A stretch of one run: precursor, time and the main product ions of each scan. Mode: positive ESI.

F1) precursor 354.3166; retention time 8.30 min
#1 331.3043 [100]
#2 354.3172 [83]
#3 332.2965 [22]
#4 331.2717 [20]
#5 349.3219 [20]
#6 314.2920 [17]
#7 117.0452 [16]
#8 312.3275 [15]
#9 349.2875 [15]
#10 297.2751 [15]
#11 113.0712 [14]
#12 85.0420 [12]
#13 127.1342 [12]
#14 132.0867 [12]

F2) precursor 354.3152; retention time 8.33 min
#1 331.3036 [100]
#2 354.3164 [100]
#3 332.2994 [31]
#4 314.2952 [14]
#5 313.2846 [11]
#6 93.0403 [8]
#7 333.2994 [7]
#8 352.3607 [7]
#9 145.0984 [7]
#10 215.9307 [7]
#11 121.0648 [7]
#12 95.0161 [7]
#13 96.0151 [7]
#14 119.0881 [6]

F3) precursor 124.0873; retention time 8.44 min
#1 124.0829 [100]
#2 123.9683 [12]
#3 124.0353 [10]
#4 123.0930 [10]

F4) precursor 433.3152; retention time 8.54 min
#1 301.1122 [100]
#2 299.2571 [47]
#3 267.2691 [34]
#4 123.1144 [31]
#5 302.1251 [26]
#6 301.0367 [25]
#7 232.9923 [24]
#8 99.0477 [22]
#9 111.1115 [22]
#10 284.1083 [21]
#11 94.0607 [20]
#12 341.3096 [20]
#13 119.0855 [19]
#14 123.0950 [19]

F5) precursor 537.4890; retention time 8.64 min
#1 537.4824 [100]
#2 282.2791 [47]
#3 299.3143 [19]
#4 282.2141 [12]
#5 299.1535 [12]
#6 455.3420 [11]
#7 300.3167 [10]
#8 423.3495 [10]
#9 498.3210 [9]
#10 373.3233 [7]
#11 476.2745 [6]
#12 160.9451 [4]
#13 292.3593 [4]
#14 322.9615 [4]

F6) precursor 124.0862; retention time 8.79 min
#1 124.0868 [100]
#2 123.0905 [20]
#3 123.8753 [10]
#4 124.2153 [3]

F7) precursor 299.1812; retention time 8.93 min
#1 299.1796 [100]
#2 223.1414 [20]
#3 159.9644 [17]
#4 141.0869 [15]
#5 226.0807 [12]
#6 276.2571 [10]
#7 296.7027 [9]
#8 184.8806 [8]

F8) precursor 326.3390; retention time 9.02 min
#1 326.3365 [100]
#2 308.3200 [29]
#3 322.0937 [17]
#4 189.0912 [14]
#5 88.0784 [13]
#6 173.0548 [13]
#7 113.0574 [9]
#8 183.2093 [6]
#9 126.9667 [6]
#10 128.1248 [6]

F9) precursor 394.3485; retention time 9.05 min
#1 394.3481 [100]
#2 165.1644 [16]
#3 215.0152 [12]
#4 251.1649 [12]
#5 195.1206 [11]
#6 392.3775 [11]
#7 211.1421 [10]
#8 233.0874 [10]
#9 322.2536 [9]
#10 323.2553 [9]
#11 177.0864 [8]
#12 132.8263 [5]
#13 299.0772 [5]
#14 195.9851 [4]

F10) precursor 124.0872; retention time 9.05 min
#1 124.0855 [100]
#2 106.8614 [3]

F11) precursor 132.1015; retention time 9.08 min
#1 132.1044 [100]
#2 121.9705 [20]
#3 97.9618 [10]

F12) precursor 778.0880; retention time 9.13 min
#1 694.0005 [100]
#2 778.0789 [36]
#3 736.0392 [27]
#4 356.0668 [24]
#5 371.1089 [22]
#6 420.0070 [21]
#7 693.8785 [21]
#8 281.0359 [19]
#9 286.9663 [18]
#10 355.0587 [17]
#11 503.0973 [17]
#12 299.0648 [17]
#13 297.0335 [16]
#14 445.1542 [16]

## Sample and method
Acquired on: maXis
Study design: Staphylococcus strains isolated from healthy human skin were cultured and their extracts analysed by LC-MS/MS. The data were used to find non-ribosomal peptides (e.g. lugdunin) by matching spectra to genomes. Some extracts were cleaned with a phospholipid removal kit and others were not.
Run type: blank
Title: Staphylococcus healthy skin isolates
